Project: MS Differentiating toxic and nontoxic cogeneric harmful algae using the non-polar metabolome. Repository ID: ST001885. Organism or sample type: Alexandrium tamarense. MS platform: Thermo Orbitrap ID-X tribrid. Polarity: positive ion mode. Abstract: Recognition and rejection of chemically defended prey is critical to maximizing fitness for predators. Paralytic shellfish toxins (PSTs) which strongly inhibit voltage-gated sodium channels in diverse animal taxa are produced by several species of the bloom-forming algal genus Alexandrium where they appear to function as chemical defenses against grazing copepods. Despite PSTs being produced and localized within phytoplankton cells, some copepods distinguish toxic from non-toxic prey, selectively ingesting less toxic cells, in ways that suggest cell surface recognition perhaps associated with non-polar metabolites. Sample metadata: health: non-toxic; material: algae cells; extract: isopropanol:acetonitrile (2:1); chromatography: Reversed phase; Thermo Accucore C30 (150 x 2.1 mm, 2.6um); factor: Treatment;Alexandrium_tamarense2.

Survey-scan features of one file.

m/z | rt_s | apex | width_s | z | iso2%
605.525 | 267 | 1.8e6 | 10 | 1 | -
569.435 | 267 | 1.1e6 | 3 | 1 | -
960.692 | 267 | 6.9e5 | 6 | - | -
766.559 | 268 | 4.1e6 | 5 | 1 | 9
1147.909 | 268 | 3.5e6 | 4 | 1 | 34
562.483 | 268 | 1.9e6 | 5 | 1 | -
369.352 | 268 | 1.5e6 | 6 | 1 | -
1174.956 | 268 | 1.5e6 | 4 | 1 | 31
733.645 | 268 | 1.4e6 | 4 | 1 | -
1072.699 | 268 | 1.1e6 | 5 | 1 | -
604.530 | 268 | 9.8e5 | 6 | 1 | 86
1171.908 | 268 | 9.7e5 | 4 | 1 | 24
626.536 | 268 | 8.8e5 | 7 | 1 | -
627.507 | 268 | 7.1e5 | 4 | - | -
566.478 | 268 | 6.8e5 | 3 | 1 | -
540.535 | 268 | 5.9e5 | 6 | - | -
577.519 | 268 | 5.9e5 | 6 | 1 | -
650.583 | 268 | 5.6e5 | 7 | 1 | -
771.573 | 269 | 1.5e6 | 4 | 1 | 15
1202.003 | 269 | 7.8e5 | 4 | 1 | 49
289.216 | 269 | 2.9e6 | 9 | - | -
825.549 | 269 | 2.9e6 | 3 | 1 | 21
846.609 | 269 | 1.9e6 | 4 | 1 | 18
1098.715 | 269 | 1.3e6 | 6 | 1 | -
603.535 | 269 | 1.2e6 | 4 | 1 | 51
685.480 | 269 | 1.0e6 | 3 | 1 | -
775.549 | 269 | 9.2e5 | 5 | 1 | -
1224.939 | 269 | 6.2e5 | 6 | 1 | -
539.407 | 269 | 6.0e5 | 4 | - | -
628.494 | 269 | 5.7e5 | 7 | - | -
606.509 | 270 | 2.7e6 | 3 | 1 | -
592.494 | 270 | 1.6e6 | 4 | 1 | -
694.541 | 270 | 1.4e6 | 4 | 1 | -
1197.924 | 270 | 1.3e6 | 4 | 1 | 39
684.556 | 270 | 1.2e6 | 3 | 1 | -
639.498 | 270 | 1.1e6 | 3 | 1 | -
851.565 | 270 | 1.0e6 | 3 | 1 | -
611.465 | 270 | 9.9e5 | 2 | 1 | -
662.535 | 270 | 9.5e5 | 4 | 1 | -
797.531 | 270 | 8.6e5 | 3 | 1 | -
257.190 | 270 | 5.5e5 | 13 | - | -
597.449 | 270 | 1.0e6 | 3 | - | -
1273.955 | 270 | 9.9e5 | 2 | 1 | -
1224.971 | 271 | 1.2e6 | 3 | 1 | -
651.439 | 271 | 2.8e6 | 6 | 1 | 8
596.475 | 271 | 2.7e6 | 6 | 1 | -
668.525 | 271 | 2.3e6 | 6 | 1 | -
640.530 | 271 | 2.2e6 | 5 | 1 | 15
850.617 | 271 | 2.0e6 | 6 | - | -
574.510 | 271 | 7.1e5 | 2 | - | -
616.493 | 271 | 6.9e5 | 4 | 1 | -
642.509 | 271 | 6.1e5 | 7 | 1 | -
1221.924 | 272 | 2.8e6 | 4 | 1 | 44
569.456 | 272 | 9.8e5 | 6 | 1 | -
780.577 | 272 | 8.1e5 | 4 | 1 | -
687.496 | 272 | 8.0e5 | 4 | 1 | -
313.274 | 272 | 8.8e5 | 7 | - | -
720.562 | 273 | 3.3e6 | 4 | 1 | 13
750.586 | 273 | 2.0e6 | 6 | 1 | 10
631.540 | 273 | 1.7e6 | 7 | 1 | -
311.237 | 273 | 1.3e6 | 6 | - | -
851.620 | 273 | 1.3e6 | 5 | 1 | -
1250.950 | 273 | 1.1e6 | 6 | 1 | -
587.467 | 273 | 1.1e6 | 7 | 1 | -
725.518 | 273 | 8.5e5 | 5 | 1 | -
173.449 | 273 | 7.1e5 | 5 | - | -
618.509 | 273 | 7.0e5 | 6 | 1 | -
676.572 | 273 | 7.0e5 | 3 | - | -
1363.060 | 273 | 6.4e5 | 4 | 1 | -
1242.984 | 274 | 1.5e6 | 5 | 1 | -
848.588 | 274 | 1.2e6 | 4 | 1 | -
674.516 | 274 | 7.1e5 | 6 | 1 | -
653.523 | 274 | 5.8e5 | 7 | - | -
424.451 | 275 | 1.9e6 | 5 | 1 | -
339.289 | 275 | 1.1e6 | 4 | 1 | -
703.452 | 275 | 5.7e5 | 7 | 1 | -
756.598 | 276 | 9.8e5 | 5 | 1 | 52
610.184 | 276 | 4.3e6 | 4 | 1 | 25
751.533 | 277 | 4.3e6 | 4 | 1 | 12
774.609 | 277 | 1.0e6 | 4 | 1 | -
717.651 | 277 | 7.4e5 | 4 | 1 | -
706.541 | 277 | 7.2e5 | 5 | 1 | -
830.593 | 277 | 8.3e5 | 4 | 1 | 17
780.635 | 277 | 6.5e5 | 4 | 1 | -
1273.956 | 277 | 5.8e5 | 3 | 1 | 46
754.619 | 278 | 3.4e6 | 4 | 1 | 13
1129.685 | 278 | 2.8e6 | 6 | 1 | 27
661.480 | 278 | 2.2e6 | 6 | 1 | 11
684.556 | 278 | 1.3e6 | 6 | 1 | 11
800.661 | 278 | 7.0e5 | 5 | 1 | -
784.588 | 279 | 1.2e6 | 4 | 1 | 16
761.512 | 279 | 8.3e5 | 6 | 1 | 21
759.567 | 279 | 7.9e5 | 4 | 1 | -
660.556 | 279 | 6.9e5 | 6 | 1 | -
797.589 | 279 | 6.0e5 | 4 | 1 | -
806.614 | 280 | 1.7e6 | 4 | 1 | 11
762.624 | 280 | 5.5e5 | 5 | 1 | -
637.480 | 281 | 1.4e6 | 5 | 1 | 12
450.467 | 281 | 7.0e5 | 5 | 1 | -
1004.755 | 281 | 6.5e5 | 5 | 1 | 28
